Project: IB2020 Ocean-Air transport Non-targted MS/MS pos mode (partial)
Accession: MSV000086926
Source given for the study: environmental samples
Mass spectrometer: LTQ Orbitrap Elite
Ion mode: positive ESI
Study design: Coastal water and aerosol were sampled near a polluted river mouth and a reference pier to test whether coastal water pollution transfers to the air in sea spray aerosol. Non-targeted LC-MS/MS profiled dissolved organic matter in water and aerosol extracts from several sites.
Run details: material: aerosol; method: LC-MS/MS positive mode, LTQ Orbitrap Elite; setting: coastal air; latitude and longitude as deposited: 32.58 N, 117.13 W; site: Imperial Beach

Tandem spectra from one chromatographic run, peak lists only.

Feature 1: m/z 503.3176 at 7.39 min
>10%: 503.318.

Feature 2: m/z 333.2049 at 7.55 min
>10%: 287.200 333.201. <10%: 173.132 199.148 217.158 241.195 259.204 269.189 273.147 315.194.

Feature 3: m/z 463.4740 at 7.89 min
>10%: 214.252.

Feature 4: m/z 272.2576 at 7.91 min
>10%: 272.258. <10%: 104.070.

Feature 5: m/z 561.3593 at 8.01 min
>10%: 561.359.

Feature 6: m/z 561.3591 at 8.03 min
>10%: 561.359.

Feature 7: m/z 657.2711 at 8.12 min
>10%: 281.099 295.114 367.135 381.151 385.146 399.161 467.186 485.198 553.223 657.264.

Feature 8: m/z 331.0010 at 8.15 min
>10%: 271.167 316.055.

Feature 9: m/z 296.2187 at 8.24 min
>10%: 254.154 264.193 268.104 268.138 278.120 278.155 278.215 279.231.

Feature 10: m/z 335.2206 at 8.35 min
>10%: 335.218. <10%: 271.205 289.216 293.137 317.209.

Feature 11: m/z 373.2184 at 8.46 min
>10%: 373.219 373.254. <10%: 372.090 372.240 372.284 373.007 373.094.

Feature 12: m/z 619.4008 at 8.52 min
>10%: 619.400.

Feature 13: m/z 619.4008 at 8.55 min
>10%: 619.400.

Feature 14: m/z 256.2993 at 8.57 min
>10%: 256.300. <10%: 201.091 240.097.

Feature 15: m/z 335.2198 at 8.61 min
>10%: 335.084 335.218. <10%: 334.072 334.249.

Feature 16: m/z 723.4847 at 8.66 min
>10%: 723.485.

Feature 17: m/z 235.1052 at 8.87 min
>10%: 111.053 151.039 235.105. <10%: 152.042.

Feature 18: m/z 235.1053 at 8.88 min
>10%: 111.053 151.039 235.106. <10%: 152.042.

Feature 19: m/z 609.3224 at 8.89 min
>10%: 195.098 211.093 227.127 421.218 422.222 437.213 438.217 609.322. <10%: 189.112 399.236.

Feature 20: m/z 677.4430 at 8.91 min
>10%: 677.442.

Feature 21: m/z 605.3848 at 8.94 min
>10%: 605.384.

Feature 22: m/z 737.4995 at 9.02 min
>10%: 737.499.

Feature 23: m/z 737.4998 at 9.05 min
>10%: 737.499.

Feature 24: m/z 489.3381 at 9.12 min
>10%: 488.326 489.338.

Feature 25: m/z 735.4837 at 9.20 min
>10%: 735.483. <10%: 82.926 331.250 538.057 682.858.

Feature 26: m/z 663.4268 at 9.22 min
>10%: 663.426.

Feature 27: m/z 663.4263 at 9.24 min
>10%: 663.427.

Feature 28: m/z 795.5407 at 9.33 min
>10%: 795.541. <10%: 795.669 795.724.

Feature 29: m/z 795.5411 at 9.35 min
>10%: 795.541.

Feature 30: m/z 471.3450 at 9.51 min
>10%: 95.085 109.100 121.100 133.100 175.147 235.168 425.339 453.296 453.333 455.997.

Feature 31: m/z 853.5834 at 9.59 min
>10%: 853.582.

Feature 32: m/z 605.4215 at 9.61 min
>10%: 605.421.

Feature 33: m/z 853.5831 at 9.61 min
>10%: 853.583.

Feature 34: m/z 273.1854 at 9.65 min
>10%: 255.174 273.185. <10%: 133.098 213.163 217.159 227.179 231.174 243.080 245.189 255.209.

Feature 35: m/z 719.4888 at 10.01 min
>10%: 371.161 372.164 719.491. <10%: 389.172 412.188.

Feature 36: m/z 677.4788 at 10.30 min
>10%: 677.479.

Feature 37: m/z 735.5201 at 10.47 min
>10%: 735.520. <10%: 735.631 735.683.

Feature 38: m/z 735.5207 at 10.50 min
>10%: 735.521.

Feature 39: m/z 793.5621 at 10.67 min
>10%: 793.562. <10%: 270.269.

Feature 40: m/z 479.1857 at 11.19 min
>10%: 191.036 246.090 260.106 261.114 274.122 275.130 316.169 451.164 456.169 474.180.

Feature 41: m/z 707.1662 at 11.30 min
>10%: 423.195 519.366 707.169. <10%: 97.983 175.170 182.841 211.094 533.370 549.372 675.422.

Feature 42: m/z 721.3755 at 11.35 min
>10%: 721.367. <10%: 70.002 97.952 109.100 147.965 316.131 397.273 426.738 481.372 538.024.

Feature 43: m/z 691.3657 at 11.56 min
>10%: 691.365. <10%: 58.082 71.084 305.830 429.314 503.368 503.658 519.359 571.411 616.698.

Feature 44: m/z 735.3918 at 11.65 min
>10%: 735.391. <10%: 155.068 615.437 616.440 698.283.

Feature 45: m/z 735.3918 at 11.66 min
>10%: 735.391. <10%: 273.768 288.171 385.177 395.145 454.721 522.374 615.440 616.441 704.495.

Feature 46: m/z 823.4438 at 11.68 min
>10%: 823.441. <10%: 71.065 133.925 178.180 231.040 341.867 385.177 525.822 644.124 785.507.

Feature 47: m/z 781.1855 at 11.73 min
>10%: 781.183. <10%: 124.071 306.884 322.923 352.024 485.461 515.254 556.515 566.988 711.651.

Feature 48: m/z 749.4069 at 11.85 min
>10%: 749.403. <10%: 240.156 262.019 319.221 385.178 386.177 387.173 552.351 629.444 682.419.

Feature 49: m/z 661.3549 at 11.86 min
>10%: 377.191 405.223 467.369 489.352 661.345. <10%: 109.100 195.098 307.185 503.362 517.375.

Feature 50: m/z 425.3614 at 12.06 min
>10%: 155.069 357.143 425.356. <10%: 71.085 85.101 87.008 156.981 328.382 334.232 365.192.

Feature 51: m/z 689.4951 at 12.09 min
>10%: 223.129 433.253 467.370 489.353 517.383 689.489. <10%: 195.100 223.061 314.698 639.137.

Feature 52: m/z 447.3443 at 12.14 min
>10%: 149.023 447.340. <10%: 72.002 85.101 161.931 167.034 197.834 321.202 346.184 353.300.

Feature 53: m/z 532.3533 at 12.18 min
>10%: 375.171 431.233 487.294. <10%: 114.948 159.991 274.341 284.298 319.110 379.093 530.487.

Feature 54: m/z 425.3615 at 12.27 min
>10%: 71.085 85.100 155.069 357.146 365.193 425.357. <10%: 92.043 216.222 287.978 291.356.

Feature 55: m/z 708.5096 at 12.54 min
>10%: 495.263 551.326 607.385. <10%: 109.924 439.198 470.555 543.213 550.523 648.985 663.446.

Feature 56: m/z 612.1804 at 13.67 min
>10%: 91.057 167.055 239.094 241.091 285.008 299.060 301.058 355.068 356.069 357.066.

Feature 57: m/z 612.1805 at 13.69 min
>10%: 91.057 167.055 239.094 241.091 299.061 301.058 355.068 356.069 357.067 375.078.

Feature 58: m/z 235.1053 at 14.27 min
>10%: 111.053 151.039 235.105. <10%: 113.963 131.974 175.111 211.927 217.121 217.158 226.893.

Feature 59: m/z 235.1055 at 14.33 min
>10%: 111.053 151.039 235.106. <10%: 131.974 147.080 175.147 189.090 189.127 217.123 217.158.

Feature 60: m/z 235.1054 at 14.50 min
>10%: 111.053 151.039 235.106. <10%: 175.112 189.091 189.127 211.928 217.086 217.122 217.158.

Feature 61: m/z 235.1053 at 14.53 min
>10%: 111.053 151.039 235.106. <10%: 175.074 175.112 193.122 211.927 217.085 217.121 217.157.

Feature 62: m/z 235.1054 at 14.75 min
>10%: 111.053 151.038 235.107. <10%: 175.111 175.147 189.090 211.927 217.085 217.121 217.157.

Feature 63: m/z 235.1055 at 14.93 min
>10%: 111.053 151.039 235.107. <10%: 175.075 175.111 189.091 189.127 217.085 217.121 217.158.

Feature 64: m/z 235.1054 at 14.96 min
>10%: 111.053 151.038 235.107. <10%: 175.111 175.148 189.091 189.127 217.085 217.122 217.158.

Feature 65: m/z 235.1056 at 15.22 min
>10%: 111.053 151.039 235.107. <10%: 161.097 175.112 189.091 189.127 217.085 217.121 217.159.

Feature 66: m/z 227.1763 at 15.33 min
>10%: 100.112 209.164 227.175. <10%: 171.080 171.117 185.096 199.075 199.111 209.061 209.116.
